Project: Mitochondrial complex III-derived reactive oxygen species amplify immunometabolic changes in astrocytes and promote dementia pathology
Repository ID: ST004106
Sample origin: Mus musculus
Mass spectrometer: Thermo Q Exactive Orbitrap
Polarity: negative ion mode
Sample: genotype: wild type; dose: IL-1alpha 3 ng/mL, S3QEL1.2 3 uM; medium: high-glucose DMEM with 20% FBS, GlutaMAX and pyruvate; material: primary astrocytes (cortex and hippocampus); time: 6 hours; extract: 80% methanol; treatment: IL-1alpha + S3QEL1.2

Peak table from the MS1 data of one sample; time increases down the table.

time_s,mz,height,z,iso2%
769,197.057,3.5e4,-,-
769,136.049,3.3e4,-,-
769,117.075,3.0e4,-,-
771,534.804,2.0e5,-,-
771,193.953,1.9e5,-,-
771,124.004,1.6e5,-,-
771,145.051,1.6e5,-,-
771,124.007,9.1e4,-,-
771,538.819,6.9e4,-,-
771,127.040,6.2e4,-,-
771,339.036,5.9e4,-,-
771,291.027,5.4e4,-,-
771,806.753,4.3e4,-,-
771,197.012,3.7e4,-,-
771,150.056,3.7e4,-,-
771,188.056,3.5e4,-,-
771,173.009,3.3e4,-,-
771,177.078,3.2e4,-,-
771,183.041,3.1e4,-,-
771,163.051,3.0e4,-,-
772,510.860,3.9e5,-,-
772,103.004,1.3e5,-,-
772,414.857,7.8e4,-,-
772,804.788,6.5e4,-,-
772,171.020,6.2e4,-,-
772,151.051,5.8e4,-,-
772,127.003,5.8e4,-,-
772,526.833,5.0e4,-,-
772,116.043,3.7e4,-,-
772,87.045,3.3e4,-,-
773,130.051,1.5e5,-,-
773,706.813,8.7e4,-,-
773,480.982,7.4e4,-,-
773,198.959,6.8e4,-,-
773,307.080,5.4e4,-,-
774,268.988,6.9e4,-,-
774,305.032,6.5e4,-,-
774,161.036,3.7e4,-,-
774,828.737,3.5e4,-,-
776,484.986,4.7e4,-,-
776,139.999,3.9e4,-,-
776,174.041,3.2e4,-,-
777,289.033,4.3e5,1,-
777,156.912,1.4e5,-,-
777,630.818,1.1e5,-,-
777,158.910,6.7e4,-,-
777,140.994,5.6e4,-,-
777,201.135,5.3e4,-,-
777,129.092,4.7e4,-,-
777,121.041,4.0e4,-,-
777,169.025,3.6e4,-,-
777,150.020,3.5e4,-,-
777,826.768,3.1e4,-,-
778,387.010,2.0e5,-,-
778,608.836,1.7e5,-,-
778,532.842,1.4e5,-,-
778,434.864,1.1e5,-,-
778,632.782,9.4e4,-,-
778,428.856,9.2e4,-,-
778,379.955,8.7e4,-,-
778,127.003,6.1e4,-,-
778,157.050,5.2e4,-,-
778,154.026,4.7e4,-,-
778,730.758,4.0e4,-,-
778,242.080,3.9e4,-,-
778,336.886,3.9e4,-,-
778,194.997,3.7e4,-,-
778,128.018,3.2e4,-,-
778,100.946,3.1e4,-,-
779,425.080,4.1e5,1,9
779,281.978,3.5e5,-,-
779,523.057,1.2e5,-,-
779,458.852,5.8e4,-,-
779,164.035,5.1e4,-,-
779,187.098,5.0e4,-,-
779,499.914,5.0e4,-,-
779,119.025,3.4e4,-,-
780,133.007,2.3e5,1,-
780,143.071,1.1e5,-,-
780,125.036,8.6e4,-,-
780,156.067,7.4e4,-,-
780,138.031,6.6e4,-,-
780,308.099,5.8e4,-,-
780,728.793,5.2e4,-,-
780,96.945,4.9e4,-,-
780,434.930,4.1e4,-,-
780,72.009,3.7e4,-,-
780,142.025,3.5e4,-,-
780,654.762,3.4e4,-,-
780,501.877,3.1e4,-,-
782,127.015,3.7e5,-,-
782,336.954,9.6e4,-,-
782,401.937,5.3e4,-,-
782,99.045,4.8e4,-,-
782,114.999,4.7e4,-,-
782,454.838,4.2e4,-,-
782,114.028,4.2e4,-,-
782,155.010,4.2e4,-,-
782,142.014,3.9e4,-,-
783,350.950,4.9e4,-,-
783,178.051,4.1e4,-,-
783,194.046,2.9e4,-,-
784,266.968,1.5e5,-,-
784,252.973,1.3e5,-,-
784,290.981,1.3e5,-,-
784,196.013,8.7e4,-,-
784,331.948,5.6e4,-,-
784,135.971,5.5e4,-,-
784,116.973,4.0e4,-,-
784,152.046,3.8e4,-,-
784,138.056,3.6e4,-,-
785,72.993,1.3e5,-,-
785,919.866,9.5e4,-,-
785,207.051,8.6e4,-,-
785,131.071,4.6e4,-,-
785,141.056,3.7e4,-,-
785,155.021,3.7e4,-,-
785,941.847,3.6e4,-,-
787,132.973,2.0e5,-,-
787,821.890,1.3e5,-,-
787,338.988,1.0e5,-,-
787,156.001,6.6e4,-,-
787,138.031,6.0e4,-,-
787,232.939,4.8e4,-,-
787,121.040,4.3e4,-,-
788,127.015,3.6e5,-,-
788,116.072,3.3e5,-,-
788,133.021,2.7e5,-,-
788,137.024,1.4e5,-,-
788,308.992,1.3e5,-,-
788,241.012,1.1e5,-,-
788,178.960,4.8e4,-,-
788,799.919,3.7e4,-,-
788,253.093,3.5e4,-,-
789,88.040,4.2e5,-,-
789,133.054,1.1e5,-,-
789,115.015,9.2e4,-,-
789,236.988,6.8e4,-,-
789,294.987,5.7e4,-,-
789,157.025,3.8e4,-,-
789,150.002,3.5e4,-,-
789,254.937,3.4e4,-,-
790,282.462,1.8e5,-,-
790,701.942,1.6e5,1,-
790,349.054,1.5e5,-,-
790,264.976,1.3e5,-,-
790,133.023,1.2e5,-,-
790,674.923,9.7e4,2,-
790,286.478,6.6e4,-,-
790,843.873,4.1e4,-,-
790,661.979,3.8e4,-,-
790,176.981,3.7e4,-,-
790,82.041,3.6e4,-,-
790,150.020,3.4e4,-,-
790,560.173,3.3e4,-,-
790,563.934,3.3e4,-,-
790,361.452,3.2e4,-,-
792,294.484,4.4e5,-,-
792,252.491,3.5e5,-,-
792,313.462,1.2e5,-,-
792,527.954,9.9e4,2,-
792,576.949,8.4e4,2,-
792,171.139,6.2e4,-,-
792,133.052,5.0e4,-,-
792,605.969,5.0e4,-,-
792,252.992,4.7e4,-,-
792,879.432,4.4e4,-,-
792,176.035,3.6e4,-,-
792,303.012,3.1e4,-,-
793,281.463,4.2e5,2,-
793,565.962,1.3e5,1,-
793,272.947,8.4e4,-,-
793,319.043,8.0e4,-,-
793,212.980,7.2e4,-,-
793,199.170,6.2e4,-,-
793,830.445,5.9e4,2,-
793,595.490,5.4e4,-,-
793,272.481,5.3e4,-,-
793,217.003,4.8e4,-,-
793,97.041,4.6e4,-,-
793,447.031,4.1e4,-,-
793,178.044,2.9e4,-,-
794,516.973,4.0e5,2,-
794,535.037,2.3e5,1,-
794,311.469,2.0e5,2,-
794,316.954,1.0e5,-,-
794,96.009,7.9e4,-,-
794,126.499,6.5e4,-,-
794,135.050,6.3e4,-,-
794,156.999,6.2e4,-,-
794,781.457,5.6e4,1,-
794,609.961,5.0e4,-,-
794,227.015,4.5e4,-,-
794,168.030,4.5e4,-,-
794,321.480,4.2e4,-,-
794,145.025,3.1e4,-,-
795,604.968,1.3e5,-,-
795,626.437,5.9e4,-,-
795,165.030,4.9e4,-,-
795,260.860,4.2e4,-,-
